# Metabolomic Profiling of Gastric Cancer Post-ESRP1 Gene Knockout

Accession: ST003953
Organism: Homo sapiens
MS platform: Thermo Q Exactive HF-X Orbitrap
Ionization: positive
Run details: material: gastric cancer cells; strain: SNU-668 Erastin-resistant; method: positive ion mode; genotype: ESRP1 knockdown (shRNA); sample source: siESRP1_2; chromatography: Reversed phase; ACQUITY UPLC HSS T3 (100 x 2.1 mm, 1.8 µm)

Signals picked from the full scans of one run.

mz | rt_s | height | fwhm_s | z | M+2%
356.264 | 417 | 1.2e7 | 49 | - | -
377.193 | 417 | 1.1e7 | 52 | - | -
241.114 | 417 | 3.8e6 | 52 | - | -
734.560 | 417 | 3.7e6 | 12 | - | -
302.305 | 417 | 3.3e6 | 11 | - | -
588.431 | 417 | 1.9e6 | 32 | - | -
217.104 | 417 | 1.7e6 | 38 | - | -
586.457 | 417 | 1.3e6 | 5 | - | -
346.331 | 417 | 1.2e6 | 7 | - | -
458.383 | 417 | 9.0e5 | 13 | - | -
281.138 | 417 | 7.9e5 | 20 | - | -
304.299 | 418 | 4.9e6 | 10 | - | -
403.360 | 418 | 4.5e6 | 15 | - | -
223.154 | 418 | 1.5e6 | 15 | - | -
404.206 | 418 | 1.5e6 | 4 | - | -
398.326 | 418 | 1.3e6 | 16 | - | -
493.276 | 418 | 9.1e6 | 53 | - | -
184.073 | 418 | 2.9e6 | 11 | - | -
502.315 | 418 | 2.5e6 | 10 | - | -
839.512 | 418 | 2.5e6 | 10 | - | -
384.207 | 418 | 1.3e6 | 5 | - | -
282.366 | 418 | 1.2e6 | 3 | - | -
552.322 | 418 | 1.2e6 | 31 | - | -
104.135 | 418 | 1.2e6 | 32 | - | -
828.468 | 418 | 1.1e6 | 17 | - | -
372.310 | 418 | 1.1e6 | 7 | - | -
655.489 | 418 | 8.8e5 | 6 | - | -
531.392 | 419 | 2.8e6 | 16 | - | -
809.584 | 419 | 1.2e6 | 4 | - | -
150.027 | 419 | 9.2e5 | 12 | - | -
163.148 | 419 | 9.1e5 | 7 | - | -
562.538 | 419 | 9.0e5 | 24 | - | -
772.512 | 419 | 1.7e6 | 11 | - | -
135.080 | 419 | 9.8e5 | 6 | - | -
81.393 | 419 | 8.8e5 | 13 | - | -
856.486 | 419 | 8.7e5 | 9 | - | -
449.185 | 420 | 2.2e6 | 3 | - | -
298.222 | 420 | 1.9e6 | 19 | - | -
331.145 | 420 | 1.9e6 | 10 | - | -
404.363 | 420 | 1.3e6 | 11 | - | -
